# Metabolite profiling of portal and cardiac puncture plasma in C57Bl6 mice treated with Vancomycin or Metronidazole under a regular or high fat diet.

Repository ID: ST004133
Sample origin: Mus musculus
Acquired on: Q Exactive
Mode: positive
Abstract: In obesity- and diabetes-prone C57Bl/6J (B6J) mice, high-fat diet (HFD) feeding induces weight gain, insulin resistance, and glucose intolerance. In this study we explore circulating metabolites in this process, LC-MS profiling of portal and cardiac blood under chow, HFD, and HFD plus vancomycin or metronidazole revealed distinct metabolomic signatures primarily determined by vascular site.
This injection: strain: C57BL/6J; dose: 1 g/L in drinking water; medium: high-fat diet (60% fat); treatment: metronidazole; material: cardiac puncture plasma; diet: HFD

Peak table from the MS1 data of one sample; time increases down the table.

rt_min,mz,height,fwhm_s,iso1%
5.36,509.696,2.3e5,7,-
5.37,306.078,3.3e5,4,-
5.38,74.096,1.8e6,2,-
5.38,646.450,4.0e5,8,69
5.38,196.153,3.0e5,25,-
5.38,190.049,7.1e5,3,12
5.38,566.396,3.0e5,8,-
5.38,527.400,2.4e5,4,76
5.38,342.137,1.7e5,1,-
5.40,114.091,2.2e5,58,-
5.40,152.056,2.1e5,5,-
5.41,284.097,3.2e5,5,-
5.41,617.931,2.5e5,8,16
5.42,203.034,2.7e5,6,-
5.42,726.504,2.6e5,6,32
5.43,215.092,1.7e6,77,-
5.43,173.127,2.3e5,5,-
5.43,122.026,1.7e5,5,-
5.44,144.008,2.4e5,4,-
5.44,537.376,1.8e5,8,-
5.44,727.005,1.7e5,7,49
5.44,617.429,3.4e5,7,30
5.44,342.137,1.7e5,1,-
5.45,219.009,4.8e5,6,-
5.45,203.978,4.7e5,5,-
5.45,120.011,3.5e5,5,-
5.45,223.964,2.4e5,5,-
5.45,244.077,1.7e6,19,10
5.45,183.112,6.6e5,4,10
5.45,226.109,5.1e5,5,-
5.45,588.409,2.4e5,9,-
5.45,466.313,1.9e5,4,-
5.46,708.141,1.8e6,4,40
5.46,181.052,1.2e6,6,7
5.46,155.053,4.8e5,4,-
5.46,312.128,7.3e5,4,11
5.46,697.483,3.0e5,9,37
5.46,180.087,1.9e5,4,-
5.46,588.911,1.7e5,7,-
5.47,451.154,4.0e5,3,18
5.47,248.062,2.9e5,5,16
5.47,524.371,2.1e5,9,-
5.48,222.096,9.8e5,13,-
5.48,697.984,2.3e5,6,-
5.48,133.071,1.8e5,4,-
5.48,226.081,1.9e6,4,10
5.48,780.580,7.2e5,8,47
5.48,775.539,4.7e5,3,-
5.49,140.999,4.2e5,28,-
5.49,112.050,3.3e5,5,-
5.49,86.282,1.7e5,2,-
5.49,774.535,9.7e5,3,-
5.49,138.054,1.9e5,6,-
5.49,748.555,1.7e5,3,46
5.50,524.705,2.0e5,5,-
5.50,140.106,2.5e5,14,14
5.51,290.083,2.6e5,5,14
5.52,126.054,1.7e5,56,-
5.53,344.225,2.2e6,6,-
5.53,790.530,9.5e5,3,49
5.53,668.463,3.0e5,7,76
5.54,327.199,2.4e5,6,-
5.54,724.521,2.3e6,3,44
5.54,792.546,1.8e6,3,48
5.54,345.228,3.1e5,6,22
5.54,505.358,1.7e5,4,-
5.55,205.067,9.6e5,10,8
5.55,186.075,3.9e5,12,-
5.55,549.412,2.5e5,4,32
5.55,387.355,2.0e5,4,30
5.55,138.054,1.7e5,7,-
5.55,766.529,2.1e6,4,45
5.55,360.336,1.2e6,4,23
5.55,198.184,4.9e5,71,-
5.55,428.246,3.2e5,9,26
5.56,782.598,1.2e6,4,51
5.56,136.061,7.3e5,4,8
5.56,639.442,2.7e5,8,-
5.56,85.393,1.8e5,3,-
5.57,388.391,5.5e5,3,29
5.57,505.024,2.2e5,8,-
5.57,341.096,1.8e5,4,-
5.57,754.567,2.5e6,4,52
5.57,750.535,1.9e6,4,47
5.57,204.085,1.4e6,13,9
5.57,84.945,1.7e5,3,-
5.59,740.516,2.8e6,3,45
5.59,267.153,6.5e5,7,-
5.59,728.552,6.1e5,4,49
5.59,639.944,2.0e5,7,-
5.59,719.998,1.8e5,6,-
5.60,262.178,2.1e5,7,-
5.60,342.370,2.1e5,3,-
5.60,474.203,2.5e5,4,33
5.60,539.381,1.8e5,6,-
5.61,332.307,3.0e5,6,-
5.61,719.496,2.2e5,6,37
5.61,700.521,6.7e5,3,41
5.61,726.537,5.5e5,3,49
5.61,100.075,2.4e5,70,-
5.62,307.163,2.5e5,3,18
5.62,745.492,4.1e5,3,41
5.63,276.068,9.1e5,4,17
5.63,539.046,2.0e5,6,-
5.63,742.532,2.0e6,3,44
5.63,758.597,6.8e5,3,47
5.63,82.726,1.9e5,3,-
5.64,185.127,6.8e5,5,12
5.64,366.289,5.9e5,4,29
5.64,690.475,2.4e5,7,42
5.64,393.308,1.7e5,3,14
5.65,610.421,1.8e5,8,-
5.66,581.329,2.2e5,3,39
5.66,516.298,2.1e5,6,33
5.66,730.568,1.6e6,3,46
5.66,732.583,6.7e5,3,43
5.66,226.142,3.1e5,6,-
5.66,348.323,2.2e5,8,24
5.66,760.612,2.2e5,5,-
5.66,716.516,2.3e6,3,46
5.66,354.406,1.9e5,3,35
5.66,690.977,1.9e5,7,-
5.67,519.699,2.0e5,9,100
5.68,270.313,5.8e5,3,20
5.68,677.241,4.5e5,7,43
5.68,702.537,3.3e5,3,-
5.68,571.424,2.8e5,3,70
5.68,704.552,2.6e5,3,60
5.70,81.016,2.6e6,5,-
5.70,254.158,3.1e5,12,-
5.70,500.352,2.1e5,7,-
5.70,231.082,2.0e5,12,8
5.71,340.355,1.6e6,5,23
5.71,496.216,3.1e5,4,-
5.71,661.957,1.7e5,8,43
5.73,361.271,3.2e5,4,-
5.73,468.438,4.8e5,4,34
5.73,374.339,4.1e5,4,31
5.74,157.060,5.6e5,4,7
5.74,262.178,3.5e5,8,-
5.74,242.282,3.0e5,4,18
5.75,203.052,2.7e5,1,-
5.75,335.092,2.1e5,5,11
5.76,256.298,2.5e5,5,20
5.76,661.455,2.1e5,8,-
5.76,417.072,1.7e5,3,15
5.76,534.375,2.1e5,7,29
5.77,441.410,2.9e5,4,17
5.77,365.241,1.8e5,4,22
5.77,712.488,1.7e5,8,-
5.78,300.287,2.9e5,3,20
5.78,314.339,2.1e5,4,22
5.78,312.324,3.5e5,6,26
5.79,440.407,9.2e5,4,-
5.79,346.308,1.7e6,4,24
5.79,112.050,5.6e5,5,-
5.80,74.096,2.4e6,26,-
5.80,81.017,2.2e6,1,-
5.80,286.308,3.0e5,3,-
5.80,516.191,1.2e6,5,24
5.80,258.107,4.9e5,5,-
5.80,173.091,1.9e5,5,-
5.80,166.071,7.4e5,1,-
5.81,81.017,2.3e6,6,-
5.81,228.267,1.9e6,4,16
5.81,593.438,3.0e5,4,24
5.81,270.313,2.6e5,3,24
5.81,184.107,1.9e5,4,-
5.81,259.200,3.1e5,6,15
5.82,342.370,9.0e5,5,24
5.82,340.391,1.1e6,3,24
5.82,593.940,2.4e5,3,-
5.82,214.252,2.3e5,5,-
5.83,74.096,2.5e6,2,-
5.83,372.240,3.4e5,3,31
5.83,376.354,1.9e5,4,-
5.83,358.365,1.7e5,4,-
5.84,358.225,3.1e5,3,30
5.84,342.137,1.8e5,1,-
5.84,388.251,1.6e6,5,20
5.84,621.298,1.8e5,3,32
5.85,74.096,2.7e6,1,-
5.85,83.060,5.9e5,26,-
5.85,515.027,1.9e5,8,18
5.85,258.277,8.3e5,3,18
5.85,188.053,3.0e5,4,-
5.85,603.289,2.7e5,3,34
5.86,272.256,7.0e5,3,19
5.87,173.077,2.5e5,21,-
5.87,312.360,1.1e6,3,23
5.87,139.049,6.6e5,4,6
5.87,242.282,3.5e5,3,-
5.87,568.396,1.7e5,7,82
5.88,244.077,9.8e5,3,7
5.88,342.137,5.4e5,2,13
5.88,162.075,4.9e5,2,-
5.88,300.287,2.7e5,3,23
5.88,208.117,2.6e5,2,-
5.88,366.099,2.4e5,2,15
5.88,337.209,2.4e5,4,-
5.88,222.096,2.0e5,4,-
5.88,472.272,7.9e5,7,20
5.88,186.221,7.2e5,5,13
5.88,137.045,2.8e5,2,-
5.88,277.087,1.9e5,4,-
5.88,200.236,1.8e6,3,14
5.88,122.096,3.7e5,63,-
5.89,203.051,7.2e5,2,-
5.89,318.277,4.0e5,5,23
5.89,204.085,2.7e5,5,-
5.89,169.075,2.1e5,3,-
5.89,328.318,1.9e5,3,24
5.89,364.118,2.1e5,2,-
5.90,314.339,1.9e5,7,25
5.90,430.386,5.8e5,3,31
5.91,245.184,1.2e6,6,11
5.91,348.323,7.0e5,5,28
5.91,246.093,2.3e5,4,-
5.92,81.017,1.9e6,5,-
5.92,226.142,3.3e5,7,-
5.92,132.076,2.4e5,1,-
5.92,364.118,2.4e5,2,-
5.92,570.116,2.2e6,3,30
5.92,323.194,5.1e5,3,23
5.92,102.127,4.6e5,23,-
5.93,284.329,1.0e6,3,23
5.94,560.324,2.1e5,6,35
5.94,230.246,1.7e6,3,15
5.94,615.450,2.7e5,4,80
5.95,80.024,7.6e5,1,-
5.95,224.111,3.9e5,3,-
5.95,331.037,7.5e5,5,-
5.95,216.031,5.0e5,5,9
5.96,231.169,2.0e6,6,12
5.96,402.355,3.9e5,3,27
5.96,459.200,3.2e5,3,27
5.96,369.136,2.3e5,3,15
5.96,549.050,2.1e5,7,-
5.96,278.246,4.8e5,3,21
5.97,234.132,2.0e5,4,-
5.97,80.024,7.4e5,1,-
5.97,172.205,2.3e5,3,-
5.98,474.253,2.5e5,3,27
5.98,626.153,4.5e5,4,38
5.98,314.303,2.8e5,3,21
5.98,529.703,1.9e5,6,-
5.99,339.204,4.8e5,3,23
5.99,132.076,4.2e5,2,-
5.99,114.066,2.8e5,2,-
5.99,460.237,2.2e5,3,24
5.99,150.054,1.9e5,4,-
5.99,218.047,6.5e5,4,8
5.99,87.055,2.6e5,18,-
5.99,320.292,1.9e5,5,29
6.00,509.157,1.0e6,3,21
6.00,330.244,3.2e5,3,23
6.00,129.065,2.3e5,4,-
6.01,282.047,2.9e5,4,18
6.02,563.724,2.0e5,6,-
6.02,130.060,6.0e5,5,3
6.02,630.165,3.7e5,2,34
6.03,130.165,4.3e5,1,-
6.03,355.120,2.1e5,3,-
6.04,465.811,1.3e6,3,10
6.04,186.221,4.2e5,4,11
6.04,469.807,4.1e5,3,-
6.04,182.189,4.0e5,3,-
6.04,328.228,2.9e5,3,19
6.04,163.132,6.3e5,72,-
6.04,202.215,5.7e5,3,17
6.04,463.813,5.4e5,2,15
6.04,434.154,2.3e5,2,-
6.04,601.435,1.7e5,4,-
6.04,564.058,1.7e5,4,65
6.04,353.220,1.9e6,3,23
6.04,96.769,4.2e5,3,-
6.04,195.148,3.6e5,3,-
6.04,139.020,3.3e5,3,-
6.04,391.072,3.1e5,3,-
6.04,103.053,1.9e5,3,-
6.05,773.154,9.0e5,2,35
6.05,187.125,1.9e5,3,-
6.05,409.063,1.3e6,3,18
6.05,135.101,2.9e5,62,-
6.05,510.690,1.9e5,4,-
6.05,467.022,1.7e5,4,-
6.06,425.037,6.2e5,3,23
6.06,319.220,2.5e5,6,-
6.06,304.228,2.1e5,2,-
6.06,157.169,2.1e5,3,-
6.06,637.462,2.4e5,3,106
6.07,285.186,3.9e5,2,-
6.07,246.093,1.8e5,2,-
6.07,544.378,2.3e5,4,-
6.07,324.194,1.9e5,2,-
6.08,140.999,3.6e5,30,-
6.08,216.084,8.6e5,73,-
6.08,295.285,4.9e5,1,-
6.09,231.115,7.2e5,63,-
6.09,250.078,1.3e6,5,11
6.09,432.277,1.4e6,5,21
6.09,202.052,5.7e5,4,8
6.11,430.227,9.0e5,3,22
6.11,173.106,1.1e6,1,-
6.11,113.053,2.3e5,4,-
6.12,477.167,3.0e5,3,22
6.12,196.153,2.0e5,7,-
6.13,274.089,2.5e6,3,12
6.13,228.096,1.6e6,3,-
6.13,628.324,4.1e5,4,-
6.13,206.080,3.1e5,3,-
6.13,131.162,6.7e5,2,-
6.13,124.086,4.9e5,28,8
6.13,245.088,4.2e5,3,-
6.14,173.106,2.0e6,3,10
6.14,136.075,2.2e5,4,-
6.14,173.077,3.3e5,6,-
6.14,75.099,1.9e5,9,-
6.15,521.254,1.9e5,5,28
6.15,516.298,1.3e6,6,23
6.15,258.107,2.2e5,3,-
6.16,276.197,9.5e5,3,15
6.16,203.051,2.9e5,1,-
6.16,199.062,2.9e5,1,-
6.16,364.118,2.1e5,1,-
6.16,292.225,2.1e5,3,-
6.16,126.065,1.9e5,3,-
6.16,132.076,1.7e5,1,-
6.16,342.137,1.7e5,1,-
6.16,127.072,2.8e5,3,-
6.16,187.143,2.1e5,3,-
6.16,195.115,1.8e5,2,-
6.17,146.979,1.2e6,22,-
6.17,264.078,7.3e5,3,15
6.17,132.047,2.1e5,3,-
6.17,280.073,1.9e5,2,-
6.17,124.075,4.9e5,3,-
6.17,86.059,9.0e5,4,-
6.17,144.174,1.7e5,2,-
6.18,365.102,8.8e5,2,-
6.18,101.070,5.5e5,17,-
6.18,257.155,4.8e5,2,-
6.18,353.097,2.9e5,2,-
6.18,255.078,8.5e5,2,-
6.18,474.202,7.6e5,2,-
6.18,232.062,7.1e5,2,-
6.18,77.037,3.9e5,1,-
6.19,103.053,1.6e6,2,-
6.19,343.121,9.6e5,3,-
6.19,354.135,6.0e5,3,-
6.19,171.148,5.2e5,73,-
6.19,659.475,2.5e5,2,-
6.19,247.079,4.3e5,1,-
6.20,144.981,2.0e6,23,-
6.20,204.001,5.7e5,1,-
6.20,77.037,1.1e6,2,-
6.20,204.120,5.4e5,2,-
6.21,369.381,2.2e6,3,-
6.22,227.058,1.9e6,2,-
6.22,78.045,1.3e6,3,-
6.23,118.064,2.7e6,3,-
6.23,107.048,8.8e5,3,-
6.23,230.043,2.2e6,3,-
6.23,144.080,1.8e6,2,-
6.23,160.088,7.6e5,3,-
6.24,77.037,2.5e6,2,-
6.24,123.060,1.0e6,3,-
6.24,640.127,1.9e6,3,-
6.24,408.328,9.6e5,2,-
6.25,160.029,2.2e6,5,-
6.25,91.053,7.6e5,5,-
6.27,204.021,1.1e6,1,-
6.27,248.166,2.7e6,3,-
6.27,408.333,5.0e5,1,-
6.28,160.088,3.1e5,1,-
6.29,523.045,1.4e6,3,-
6.29,231.140,6.5e5,1,-
6.29,127.021,2.5e6,3,-
6.29,127.018,1.2e6,3,-
6.29,143.048,1.1e6,2,-
6.29,204.066,1.0e6,2,-
6.29,354.135,5.5e5,2,-
6.29,466.326,3.8e5,1,-
6.29,398.030,1.8e6,4,-
6.29,309.178,3.4e5,3,-
6.30,130.158,1.1e6,6,-
6.30,80.024,5.7e5,17,-
6.30,751.087,4.8e5,2,-
6.30,127.027,4.7e5,2,-
6.30,149.999,4.4e5,4,-
6.30,204.007,3.9e5,2,-
6.30,221.090,3.5e5,2,-
6.30,271.272,3.4e5,1,-
6.30,152.106,2.0e6,2,-
6.30,195.122,1.1e6,19,-
6.30,773.069,7.2e5,2,-
6.30,83.060,4.3e5,18,-
6.30,333.124,3.5e5,2,-
6.30,122.096,2.9e5,3,-
6.31,391.281,3.3e5,20,-
